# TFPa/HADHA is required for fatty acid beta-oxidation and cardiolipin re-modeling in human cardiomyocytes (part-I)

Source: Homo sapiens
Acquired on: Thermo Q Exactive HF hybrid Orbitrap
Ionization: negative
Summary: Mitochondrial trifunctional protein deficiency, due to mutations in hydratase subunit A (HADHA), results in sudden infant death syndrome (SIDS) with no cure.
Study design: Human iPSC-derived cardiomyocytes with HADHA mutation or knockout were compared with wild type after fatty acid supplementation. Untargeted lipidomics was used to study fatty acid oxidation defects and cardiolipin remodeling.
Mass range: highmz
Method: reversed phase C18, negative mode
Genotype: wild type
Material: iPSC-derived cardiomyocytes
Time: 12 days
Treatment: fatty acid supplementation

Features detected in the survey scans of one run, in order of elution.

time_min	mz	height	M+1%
3.99	1845.0081	1.7e4	-
3.99	1922.0219	1.6e4	64
4.00	1846.0447	9.1e4	94
4.00	1786.0255	4.3e4	92
4.00	1641.0232	3.8e4	135
4.00	1840.0215	3.1e4	97
4.00	1496.9393	2.1e4	87
4.00	1832.0255	1.9e4	99
4.00	1869.0353	2.3e4	-
4.00	1578.0109	2.2e4	79
4.02	1606.0417	1.1e5	87
4.02	1823.0488	4.8e4	59
4.02	1617.0228	4.0e4	-
4.02	1767.7035	2.4e4	92
4.02	1661.0831	2.2e4	-
4.02	1817.0382	2.1e4	90
4.02	1756.0947	1.9e4	92
4.02	1644.0583	1.2e5	97
4.02	1732.0899	7.9e4	117
4.02	1209.7254	6.2e4	75
4.02	1808.0323	4.0e4	-
4.02	1223.7483	3.0e4	75
4.02	1479.9842	2.1e4	-
4.02	1724.0887	1.7e4	-
4.03	1728.0563	7.0e4	104
4.03	1767.7833	5.5e4	99
4.03	1768.3626	5.4e4	108
4.03	1949.0441	2.0e4	-
4.03	1768.4458	1.9e4	291
4.03	1279.9975	1.7e4	30
4.03	1866.0420	5.9e4	114
4.03	1604.0250	5.8e4	114
4.03	1858.0448	3.5e4	112
4.03	1769.4528	3.0e4	-
4.03	1476.9733	2.5e4	110
4.03	1683.3469	2.4e4	63
4.03	1780.0453	1.9e4	-
4.03	1769.3079	5.7e4	-
4.03	1768.3005	5.0e4	109
4.03	1869.0517	2.3e4	-
4.05	1812.0387	7.0e4	96
4.05	1498.9564	3.4e4	87
4.05	1763.0233	3.3e4	-
4.05	1894.0385	3.2e4	88
4.05	1786.0579	3.0e4	141
4.05	1518.0256	3.0e4	105
4.05	1809.0332	2.6e4	76
4.05	1472.0706	2.2e4	69
4.05	1948.0420	2.1e4	-
4.05	1870.0187	2.1e4	85
4.05	1662.0710	1.7e4	73
4.05	1950.0441	1.7e4	-
4.05	1846.0199	1.7e4	-
4.05	1848.0152	7.0e4	103
4.05	1640.0824	3.8e4	87
4.05	1888.0262	3.8e4	99
4.05	1954.0611	3.4e4	101
4.05	1816.0728	3.1e4	114
4.05	1930.0102	2.2e4	93
4.05	1711.9945	2.1e4	-
4.05	1910.0044	2.0e4	81
4.05	1781.0527	1.7e4	-
4.05	1627.0199	1.6e4	-
4.05	1643.0387	8.7e4	-
4.05	1697.0743	1.7e4	47
4.06	1716.0403	5.9e4	-
4.06	1826.0137	3.1e4	-
4.06	1737.0183	2.6e4	132
4.06	1665.0178	5.5e4	84
4.06	1534.0733	3.7e4	85
4.06	1824.0177	3.3e4	-
4.06	1686.9973	2.9e4	98
4.06	1789.0444	2.3e4	-
4.06	1557.0410	1.7e4	-
4.06	1593.0301	1.6e4	87
4.08	1619.0418	5.5e4	87
4.08	1641.0220	4.4e4	92
4.08	1763.0534	1.8e4	-
4.08	1630.0434	4.8e4	87
4.08	1723.0889	4.5e4	-
4.08	1824.0536	3.1e4	98
4.08	1713.0171	2.8e4	-
4.08	1662.9969	2.7e4	92
4.08	1800.0115	2.5e4	116
4.08	1827.0300	2.2e4	76
4.08	1653.0321	3.0e4	-
4.09	1652.0278	3.4e4	-
4.10	1275.7970	2.1e4	71
4.10	1277.7355	3.0e4	64
4.12	1303.7775	1.6e4	67
4.12	1279.7369	1.7e4	55
4.12	1243.7555	3.4e4	73
4.14	1585.0852	3.3e4	-
4.14	1486.0745	1.9e4	-
4.14	1584.0767	4.7e4	-
4.14	1645.0679	3.2e4	84
4.14	1642.1013	2.8e4	-
4.14	1618.0495	2.3e4	-
4.15	1485.0697	2.2e4	-
4.15	1608.0567	1.3e5	101
4.15	1525.1073	1.1e5	51
4.15	1560.0885	1.1e5	98
4.15	1684.0936	7.7e4	93
4.15	1706.0762	5.5e4	99
4.15	1546.0603	4.7e4	86
4.15	1571.0639	4.4e4	-
4.15	1507.0347	4.1e4	83
4.15	1606.0344	4.0e4	92
4.15	1530.0828	3.9e4	77
4.15	1671.0971	3.3e4	55
4.15	1499.0844	3.3e4	40
4.15	1658.0780	3.2e4	93
4.15	1653.0264	3.2e4	110
4.15	1533.0433	3.1e4	99
4.15	1629.0251	2.9e4	-
4.15	1643.1023	2.8e4	-
4.15	1568.0374	2.7e4	88
4.15	1644.0830	2.7e4	-
4.15	1582.0624	2.5e4	141
4.15	1460.1309	2.3e4	93
4.15	1722.0875	2.3e4	-
4.15	1622.0958	2.2e4	99
4.15	1555.0193	2.1e4	91
4.15	1576.9897	1.9e4	69
4.15	1586.0969	1.9e4	-
4.15	1544.0329	1.8e4	89
4.15	1630.0397	1.0e5	90
4.15	1648.1120	4.4e4	98
4.15	1597.0764	2.4e4	-
4.15	1676.0518	1.7e4	109
4.16	1652.0189	2.6e4	-
4.16	1524.1033	1.1e5	-
4.16	1594.0573	1.0e5	91
4.16	1518.0230	8.9e4	79
4.16	1494.0283	7.2e4	87
4.16	1570.0579	5.3e4	-
4.16	1446.0499	4.7e4	96
4.16	1628.0206	3.2e4	-
4.16	1592.0452	3.2e4	94
4.16	1506.0280	2.7e4	-
4.16	1479.7057	5.7e4	94
4.16	1516.0072	4.6e4	77
4.16	1241.7750	4.1e4	63
4.16	1425.0177	3.5e4	85
4.16	1367.6888	3.2e4	-
4.16	1501.0474	2.7e4	87
4.16	1537.0249	2.3e4	83
4.16	1437.0737	1.7e4	-
4.16	1443.7270	1.8e4	-
4.17	1397.7012	4.4e4	73
4.17	1361.7172	8.9e4	82
4.17	1368.6933	2.3e4	49
4.17	1823.8519	2.3e4	103
4.17	1283.6671	2.1e4	74
4.17	1614.0515	1.6e4	-
4.17	1771.7013	1.3e5	116
4.18	1781.7298	6.8e4	114
4.18	1381.7070	1.8e4	-
4.19	1423.7150	4.6e4	66
4.19	1463.7119	2.7e4	86
4.19	1382.7099	2.0e4	38
4.19	1491.7079	1.7e4	87
4.20	1717.9055	4.4e4	102
4.20	1311.7017	1.1e5	72
4.20	1505.7216	6.2e4	86
4.20	1237.6977	1.1e5	68
4.20	1393.7054	3.4e4	77
4.20	1794.0913	2.0e4	90
4.21	1329.7282	3.4e4	-
4.21	1740.0242	1.8e4	86
4.21	1247.7249	1.1e5	71
4.21	1618.0798	1.0e5	97
4.21	1201.7190	9.2e4	66
4.21	1640.0652	4.7e4	81
4.21	1772.1095	3.9e4	101
4.21	1669.0751	3.8e4	46
4.21	1265.7144	2.6e4	-
4.21	1319.7007	1.7e4	79
4.22	1535.0419	2.0e4	-
4.22	1998.2400	1.9e4	77
4.22	1577.9865	1.8e4	167
4.22	1647.1002	9.6e4	43
4.22	1544.0403	4.8e4	100
4.22	1636.0862	4.7e4	-
4.22	1624.1039	4.7e4	83
4.22	1658.0705	4.5e4	-
4.22	1283.7228	4.4e4	73
4.22	1541.0453	4.1e4	101
4.22	1581.0372	3.7e4	84
4.22	1547.8394	3.7e4	104
4.22	1764.0770	3.4e4	93
4.22	1704.0647	2.1e4	-
4.22	1604.0089	2.0e4	-
4.22	1544.8716	1.9e4	-
4.22	1297.8771	1.9e4	-
4.22	1976.7621	1.9e4	76
4.22	1665.0845	1.8e4	-
4.23	1474.0869	1.0e5	85
4.23	1634.0759	8.5e4	-
4.23	1559.0544	7.7e4	86
4.23	1386.9359	5.3e4	93
4.23	1343.7447	5.2e4	77
4.23	1264.7211	3.5e4	-
4.23	1548.3130	3.4e4	92
4.23	1330.7320	3.3e4	31
4.23	1638.0505	2.5e4	97
4.23	1730.0859	1.9e4	-
4.23	1449.0436	1.8e4	-
4.23	1721.0519	1.7e4	77
4.23	1450.0666	1.7e4	-
4.23	1628.0117	7.2e4	111
4.23	1756.1219	3.2e4	107
4.23	1556.1012	3.0e4	63
4.23	1533.0416	3.0e4	96
4.23	1750.0701	2.1e4	-
4.23	1778.1004	1.7e4	77
4.23	1652.0622	1.3e5	94
4.23	1668.0932	8.4e4	-
4.23	1583.0507	4.9e4	-
4.23	1587.0203	2.9e4	35
4.23	1728.0516	2.9e4	87
4.23	1579.9824	2.1e4	-
4.23	1705.0721	2.1e4	-
4.23	1272.8507	1.9e4	87
4.23	1298.8780	1.8e4	54
4.23	1635.0810	8.5e4	-
4.23	1592.0392	7.2e4	95
4.23	1655.0441	6.1e4	-
4.23	1567.0606	5.0e4	121
4.23	1657.0599	4.9e4	-
4.23	1478.0516	4.5e4	51
4.23	1734.0695	3.7e4	94
4.23	1388.9406	3.0e4	45
4.23	1605.0236	2.5e4	-
4.23	1420.0746	2.5e4	93
4.23	1603.0066	2.1e4	-
4.23	1564.0295	2.1e4	-
4.23	1689.9916	1.9e4	-
4.23	1752.0704	1.9e4	-
4.24	1674.0389	2.7e4	104
4.24	1656.0534	8.2e4	-
4.24	1501.0487	8.0e4	81
4.24	1477.0460	5.0e4	-
4.24	1751.0589	2.5e4	-
4.24	1749.0905	2.5e4	-
4.24	1710.0005	1.7e4	105
4.25	1304.7301	4.0e4	78
4.25	1293.8061	1.8e4	82
4.25	1724.0428	1.7e4	102
4.25	1677.0564	1.7e4	121
4.25	1301.7594	1.3e5	69
4.25	1287.7461	4.8e4	63
4.25	1309.7264	1.8e4	64
4.26	1323.7432	3.3e4	67
4.26	1369.7486	2.4e4	81
4.26	1281.7200	1.7e4	32
4.27	1623.0946	2.2e4	-
4.28	1609.0679	5.1e4	-
4.28	1527.0653	1.3e5	92
4.28	1596.0653	3.5e4	86
4.29	1566.0707	4.9e4	-
4.29	1724.0743	2.2e4	-
4.29	1681.0749	1.8e4	-
4.29	1585.0647	9.4e4	63
4.29	1613.0645	6.5e4	91
4.29	1553.0786	5.5e4	87
4.29	1768.0742	4.5e4	-
4.29	1575.1002	4.3e4	-
4.29	1742.0485	2.9e4	-
4.29	1740.0346	2.6e4	-
4.29	1700.0519	1.8e4	-
4.29	1584.0596	1.1e5	-
4.30	1606.0408	6.4e4	104
4.30	1741.0419	2.8e4	-
4.30	1576.1058	2.4e4	-
4.30	1718.0585	1.2e5	103
4.30	1563.0499	1.1e5	101
4.30	1772.1103	9.6e4	101
4.30	1610.0740	7.5e4	90
4.30	1794.0923	6.8e4	100
4.30	1686.1086	5.6e4	108
4.30	1645.0524	5.0e4	-
4.30	1708.0921	5.0e4	90
4.30	1769.0787	4.7e4	-
4.30	1692.0394	4.4e4	-
4.30	1801.0659	2.6e4	-
4.30	1776.0075	1.9e4	-
4.30	1600.1122	1.9e4	-
4.30	1714.0222	1.8e4	-
4.30	1633.0590	4.5e4	-
4.30	1513.0326	2.4e4	90
4.30	1667.0161	1.7e4	-
4.31	1632.0556	4.7e4	-
4.31	1710.1097	2.4e4	-
4.31	1800.0601	2.2e4	-
4.31	1620.0449	7.1e4	118
4.31	1642.0182	4.6e4	118
4.31	1777.0166	1.9e4	75
4.32	1313.7727	2.1e4	76
4.32	1498.0727	2.8e4	91
4.33	1500.0809	1.8e4	-
4.34	1646.0618	7.8e4	-
4.34	1668.0372	5.0e4	143
4.34	1539.0479	4.9e4	-
4.34	1622.0579	4.6e4	67
4.34	1590.0699	4.4e4	-
4.34	1798.1270	2.7e4	100
4.34	1371.8063	2.0e4	85
4.34	1820.1142	1.7e4	99
4.34	1524.0855	5.3e4	84
4.36	1564.0593	9.5e4	-
4.36	1540.0544	7.0e4	69
4.36	1587.0463	5.8e4	-
4.36	1956.2773	3.9e4	-
4.36	1569.0918	3.7e4	-
4.36	1571.0344	3.5e4	92
4.36	1389.7495	3.2e4	70
4.36	1504.0646	3.0e4	73
4.36	1729.0850	2.2e4	-
4.36	1710.0128	2.2e4	77
4.36	1556.1086	3.2e4	84
4.36	1518.0780	3.1e4	90
4.36	1370.7379	2.2e4	57
4.36	1555.0881	1.9e4	-
4.36	1376.7346	1.9e4	56
4.36	1751.9998	1.8e4	-
4.37	1715.0309	6.0e4	122
4.37	1339.7336	5.6e4	76
4.37	1623.0294	4.2e4	71
4.37	1593.0089	1.7e4	-
4.37	1385.7256	3.8e4	91
4.37	1651.0467	2.3e4	65
4.37	1709.0015	1.8e4	-
4.37	1367.7681	1.2e5	65
4.37	1693.0467	1.1e5	-
4.37	1293.7298	1.1e5	69
4.37	1568.0792	8.3e4	-
4.37	1343.7254	5.6e4	61
4.37	1247.7235	5.3e4	78
4.37	1283.7024	4.5e4	84
4.37	1776.0623	4.2e4	113
4.37	1614.0753	3.8e4	-
4.37	1955.2741	3.6e4	-
4.37	1375.7337	2.6e4	-
4.37	1753.0102	2.6e4	84
4.37	1329.7141	2.5e4	72
4.37	1323.7158	2.5e4	73
4.37	1957.2798	2.4e4	-
4.37	1619.1050	2.3e4	-
4.37	1792.0388	2.2e4	61
4.37	1730.0840	1.8e4	60
4.37	1270.7626	1.7e4	-
4.38	1257.7834	6.5e4	70
4.38	1582.1281	3.5e4	72
4.39	1743.0659	7.2e4	-
4.39	1618.0937	7.2e4	-
4.39	1826.0723	4.5e4	81
4.39	1765.0543	3.0e4	151
4.39	1591.0756	3.0e4	48
4.39	1852.0445	2.9e4	126
4.39	1803.0347	2.0e4	-
4.39	1632.1451	2.0e4	-
4.39	1813.0629	1.8e4	-
4.39	1876.0861	1.1e5	114
4.39	1636.0838	8.7e4	105
4.39	1816.0729	4.2e4	94
4.39	1597.0465	3.0e4	99
4.39	1734.1000	2.5e4	-
4.39	1709.0968	2.4e4	-
4.39	1855.0642	2.1e4	-
4.39	1862.0733	2.1e4	132
4.40	1870.0651	6.0e4	101
4.40	1810.0546	4.3e4	-
4.40	1925.2106	2.7e4	-
4.41	1762.1348	1.0e5	107
4.41	1760.1071	4.0e4	-
4.41	1738.1320	3.5e4	-
4.41	1733.1064	3.3e4	-
4.41	1624.0680	3.3e4	-
4.41	1207.7673	3.3e4	-
4.42	1772.6508	1.1e5	87
4.42	1772.5640	1.1e5	116
4.42	1658.0739	9.7e4	87
4.42	1740.0790	8.5e4	114
4.42	1736.1213	7.8e4	-
4.42	1614.0937	7.7e4	-
4.42	1562.0449	7.3e4	-
4.42	1532.0016	5.9e4	135
4.42	1522.0519	5.7e4	-
4.42	1811.0594	4.6e4	73
4.42	1793.8484	9.2e4	-
4.42	1758.0996	4.4e4	-
4.43	1869.0662	2.6e4	-
4.44	1757.0848	4.9e4	-
4.45	1737.1250	6.1e4	-
4.45	1759.1210	4.6e4	61
4.45	1394.7959	2.6e4	-
4.45	1603.0517	1.6e4	-
4.45	1252.7683	2.7e4	-
4.46	1878.0931	4.4e4	-
